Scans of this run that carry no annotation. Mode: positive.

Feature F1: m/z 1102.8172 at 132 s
(1102.813, 999)
(1095.846, 132)
(1095.339, 88)
(732.615, 88)
(728.569, 88)
(718.566, 88)
(704.564, 88)
(610.555, 88)
(544.448, 44)
(536.046, 44)
(531.261, 44)
(529.811, 44)
(505.568, 44)
(500.056, 44)
(492.106, 44)
(476.328, 44)
(423.886, 44)
(417.180, 44)
(404.422, 44)
(398.980, 44)
(387.175, 44)
(367.383, 44)
(334.946, 44)
(330.223, 44)
(298.294, 44)
(292.273, 44)
(229.096, 44)
(211.053, 44)

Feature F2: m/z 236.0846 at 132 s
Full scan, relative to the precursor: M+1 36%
(232.930, 500)
(227.991, 500)
(227.764, 500)
(226.982, 500)
(226.187, 999)
(225.885, 500)
(224.986, 500)
(224.150, 999)
(224.003, 999)
(223.773, 500)
(223.107, 500)
(194.079, 500)
(190.168, 500)
(183.217, 500)
(173.074, 500)
(163.982, 428)
(163.117, 428)
(160.114, 428)
(136.069, 999)
(133.056, 500)
(120.071, 500)
(119.079, 500)
(111.080, 500)
(93.030, 500)
(81.074, 500)
(70.050, 500)
(59.053, 500)
(57.073, 500)

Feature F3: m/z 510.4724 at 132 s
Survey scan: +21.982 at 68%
(510.475, 999)
(459.201, 76)
(451.408, 76)
(413.120, 76)
(411.379, 76)
(353.287, 65)
(351.881, 65)
(350.167, 65)
(349.864, 65)
(349.349, 76)
(348.898, 65)
(348.334, 65)
(343.248, 65)
(341.212, 65)
(340.058, 76)
(339.307, 152)
(339.113, 65)
(338.290, 76)
(335.304, 65)
(333.992, 65)
(333.669, 65)
(332.253, 65)
(283.186, 76)
(282.054, 76)
(221.239, 76)
(86.958, 76)
(85.032, 380)
(60.083, 76)

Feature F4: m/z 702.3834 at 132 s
(561.510, 50)
(184.078, 999)

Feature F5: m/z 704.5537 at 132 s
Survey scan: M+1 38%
(704.553, 668)
(184.082, 999)

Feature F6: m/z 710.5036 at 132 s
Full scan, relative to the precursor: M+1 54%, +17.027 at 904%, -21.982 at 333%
(704.557, 999)
(184.080, 620)

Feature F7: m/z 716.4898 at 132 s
(575.530, 999)
(184.080, 74)

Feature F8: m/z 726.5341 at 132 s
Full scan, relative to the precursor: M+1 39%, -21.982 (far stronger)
(726.537, 999)
(724.281, 6)
(716.552, 17)
(667.460, 163)
(585.533, 6)
(575.530, 207)
(543.458, 42)
(521.478, 11)
(184.078, 12)
(146.984, 28)
(86.100, 17)

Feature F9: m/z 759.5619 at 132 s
(726.533, 301)
(667.460, 59)
(185.082, 160)
(184.080, 999)

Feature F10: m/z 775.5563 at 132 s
(759.616, 999)
(757.599, 21)
(745.528, 21)
(185.088, 57)
(184.080, 534)

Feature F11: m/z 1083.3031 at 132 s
(790.377, 280)
(775.591, 999)
(706.573, 280)
(704.587, 140)
(692.711, 140)
(690.615, 140)
(689.781, 140)
(556.741, 140)
(549.516, 140)
(548.469, 140)
(538.026, 140)
(504.444, 140)
(494.859, 140)
(448.191, 140)
(403.067, 280)
(341.288, 140)
(334.362, 280)
(314.160, 280)
(265.120, 140)
(261.285, 140)
(246.827, 140)
(228.006, 140)
(225.769, 140)
(222.076, 140)
(221.933, 140)
(201.788, 140)
(196.013, 140)
(184.091, 140)

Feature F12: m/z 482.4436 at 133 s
(482.449, 999)
(477.139, 110)
(456.291, 110)
(423.374, 110)
(395.868, 110)
(384.779, 110)
(357.250, 94)
(356.767, 94)
(355.786, 94)
(351.762, 94)
(350.041, 94)
(318.091, 94)
(313.361, 94)
(311.686, 94)
(311.270, 94)
(310.326, 110)
(303.675, 94)
(303.320, 94)
(295.833, 94)
(293.295, 94)
(285.309, 110)
(283.163, 110)
(269.176, 110)
(219.025, 110)
(190.216, 110)
(144.112, 110)
(85.032, 220)
(57.074, 110)

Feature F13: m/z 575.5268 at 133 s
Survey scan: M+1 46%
(575.527, 999)
(482.452, 44)
(265.269, 110)
(237.229, 110)
(219.218, 66)
(184.084, 22)
(167.150, 44)
(163.146, 22)
(153.132, 44)
(151.156, 44)
(149.134, 44)
(135.120, 44)
(125.142, 22)
(123.119, 22)
(121.106, 44)
(111.126, 22)
(109.107, 22)
(107.093, 22)
(97.109, 66)
(95.089, 66)
(85.099, 22)
(83.094, 22)
(81.071, 44)
(71.891, 22)
(69.075, 44)
(67.053, 44)
(57.072, 22)
(55.056, 22)

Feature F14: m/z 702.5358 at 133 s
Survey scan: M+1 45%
(702.533, 506)
(561.510, 90)
(184.080, 999)

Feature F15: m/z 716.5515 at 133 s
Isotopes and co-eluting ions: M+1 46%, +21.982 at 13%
(703.536, 21)
(575.527, 999)
(184.078, 59)

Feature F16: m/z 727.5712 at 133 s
(716.556, 34)
(668.456, 193)
(575.534, 999)
(544.458, 48)
(184.078, 23)
(146.985, 32)

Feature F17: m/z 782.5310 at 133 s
(764.555, 28)
(727.542, 464)
(726.534, 28)
(723.522, 176)
(668.460, 130)
(641.543, 74)
(599.524, 46)
(577.525, 28)
(544.461, 37)
(262.060, 467)
(185.076, 28)
(184.080, 999)
(146.983, 37)
(86.098, 68)

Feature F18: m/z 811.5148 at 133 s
(793.601, 60)
(782.590, 986)
(753.547, 60)
(752.475, 60)
(726.530, 999)
(723.510, 121)
(667.475, 60)
(652.492, 60)
(641.557, 60)
(615.169, 60)
(564.679, 60)
(543.452, 60)
(508.331, 60)
(396.139, 30)
(339.261, 30)
(319.297, 30)
(317.655, 30)
(310.118, 30)
(293.259, 60)
(263.069, 60)
(262.065, 151)
(227.171, 30)
(204.820, 30)
(186.980, 30)
(186.011, 30)
(185.084, 60)
(184.080, 361)
(173.903, 30)

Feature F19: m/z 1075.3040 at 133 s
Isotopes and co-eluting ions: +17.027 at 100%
(1075.307, 999)
(892.756, 155)
(811.621, 233)
(732.577, 155)
(729.564, 155)
(726.534, 544)
(718.352, 155)
(575.284, 78)
(569.847, 78)
(509.767, 78)
(497.304, 78)
(477.111, 78)
(431.457, 78)
(392.305, 78)
(382.664, 78)
(352.958, 78)
(330.338, 78)
(329.393, 78)
(326.809, 78)
(323.925, 78)
(307.690, 78)
(276.311, 155)
(276.199, 78)
(262.081, 78)
(241.943, 78)
(232.131, 78)
(203.210, 78)
(184.078, 233)

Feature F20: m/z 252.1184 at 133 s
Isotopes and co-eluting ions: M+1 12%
(136.066, 999)
(119.041, 29)
(117.059, 33)
(99.048, 33)
(73.030, 28)

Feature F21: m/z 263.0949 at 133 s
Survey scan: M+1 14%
(192.049, 36)
(190.067, 36)
(176.058, 117)
(174.042, 708)
(173.033, 73)
(169.081, 54)
(159.097, 95)
(158.088, 187)
(146.034, 36)
(144.085, 73)
(143.075, 73)
(136.067, 617)
(132.014, 999)
(130.069, 264)
(119.038, 36)
(118.065, 91)
(117.064, 73)
(115.056, 54)
(100.025, 91)
(97.065, 36)
(86.989, 36)
(86.009, 568)
(73.029, 36)
(58.996, 54)

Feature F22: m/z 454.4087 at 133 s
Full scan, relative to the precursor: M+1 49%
(454.408, 707)
(419.152, 54)
(395.323, 108)
(333.890, 54)
(331.007, 54)
(313.279, 54)
(303.024, 54)
(297.217, 54)
(283.309, 54)
(283.201, 54)
(249.175, 54)
(248.156, 54)
(247.021, 54)
(205.003, 54)
(186.068, 54)
(176.056, 54)
(174.051, 108)
(158.095, 54)
(144.106, 54)
(132.016, 161)
(121.085, 54)
(120.083, 108)
(118.037, 54)
(86.009, 108)
(85.029, 999)
(79.889, 54)
(69.072, 54)
(60.085, 54)

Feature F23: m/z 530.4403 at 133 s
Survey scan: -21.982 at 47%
(530.439, 999)
(454.417, 97)
(419.661, 49)
(389.277, 49)
(381.178, 49)
(376.804, 49)
(375.245, 49)
(312.205, 49)
(294.862, 49)
(281.272, 49)
(279.107, 49)
(272.788, 49)
(269.910, 49)
(266.162, 49)
(187.120, 49)
(179.033, 49)
(177.180, 49)
(155.112, 49)
(149.132, 49)
(136.066, 97)
(135.099, 49)
(122.083, 49)
(121.106, 97)
(107.085, 49)
(102.867, 49)
(93.064, 49)
(85.032, 146)
(67.057, 97)

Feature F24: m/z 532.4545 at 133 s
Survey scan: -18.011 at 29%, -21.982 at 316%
(530.452, 749)
(530.313, 250)
(509.593, 250)
(495.104, 250)
(479.982, 250)
(461.080, 250)
(430.390, 250)
(382.054, 250)
(336.380, 250)
(329.220, 749)
(311.803, 250)
(282.234, 250)
(259.127, 250)
(252.831, 250)
(182.861, 250)
(143.021, 999)
(125.085, 250)
(124.078, 250)
(123.116, 250)
(121.100, 250)
(115.025, 250)
(109.101, 250)
(104.111, 250)
(85.029, 749)
(71.984, 250)
(60.085, 500)
(55.020, 250)
(45.033, 250)

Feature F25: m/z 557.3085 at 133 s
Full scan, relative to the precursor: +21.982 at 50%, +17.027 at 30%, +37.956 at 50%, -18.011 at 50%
(557.312, 439)
(532.451, 330)
(385.286, 999)
(293.250, 220)
(269.241, 220)
(233.237, 110)
(227.182, 110)
(223.120, 110)
(221.070, 110)
(207.943, 110)
(197.102, 110)
(195.016, 110)
(185.069, 110)
(175.156, 110)
(173.022, 439)
(157.112, 110)
(155.016, 330)
(147.117, 110)
(145.101, 220)
(143.023, 110)
(135.120, 110)
(133.084, 220)
(131.088, 110)
(129.058, 110)
(119.092, 110)
(111.081, 220)
(89.058, 110)
(81.073, 220)

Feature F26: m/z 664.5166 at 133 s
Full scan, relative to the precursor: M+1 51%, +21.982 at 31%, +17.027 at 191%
(608.425, 45)
(552.350, 23)
(523.496, 45)
(522.484, 23)
(415.279, 23)
(385.303, 23)
(184.078, 999)

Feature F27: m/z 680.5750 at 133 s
(186.085, 100)
(185.082, 222)
(184.080, 999)

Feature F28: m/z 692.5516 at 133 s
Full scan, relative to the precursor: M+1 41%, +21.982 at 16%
(692.552, 504)
(551.515, 22)
(549.507, 66)
(184.080, 999)

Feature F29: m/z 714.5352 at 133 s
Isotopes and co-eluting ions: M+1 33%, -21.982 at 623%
(714.534, 443)
(700.531, 29)
(692.556, 899)
(655.457, 102)
(573.516, 999)
(551.515, 68)
(531.456, 38)
(319.272, 29)
(184.080, 702)
(86.100, 29)

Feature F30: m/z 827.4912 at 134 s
(809.608, 75)
(742.523, 150)
(726.530, 150)
(714.526, 396)
(683.451, 38)
(669.452, 75)
(667.588, 38)
(655.389, 113)
(642.440, 38)
(573.516, 999)
(535.627, 38)
(531.472, 38)
(517.424, 38)
(486.089, 38)
(472.395, 38)
(453.330, 38)
(452.274, 38)
(434.302, 38)
(407.898, 38)
(379.978, 38)
(247.926, 38)
(227.743, 38)
(184.085, 75)
(163.899, 38)
(127.059, 38)
(81.077, 75)
(62.975, 38)
(57.059, 38)

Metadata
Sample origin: Homo sapiens
Mass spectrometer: ABI Sciex 6600 TripleTOF
Study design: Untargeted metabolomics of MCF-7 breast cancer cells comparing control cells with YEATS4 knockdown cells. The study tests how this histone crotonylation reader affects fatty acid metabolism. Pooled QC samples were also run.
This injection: material: breast cancer cells; strain: MCF-7; genotype: YEATS9 knockdown; sample source: MCF-7 cell
Project: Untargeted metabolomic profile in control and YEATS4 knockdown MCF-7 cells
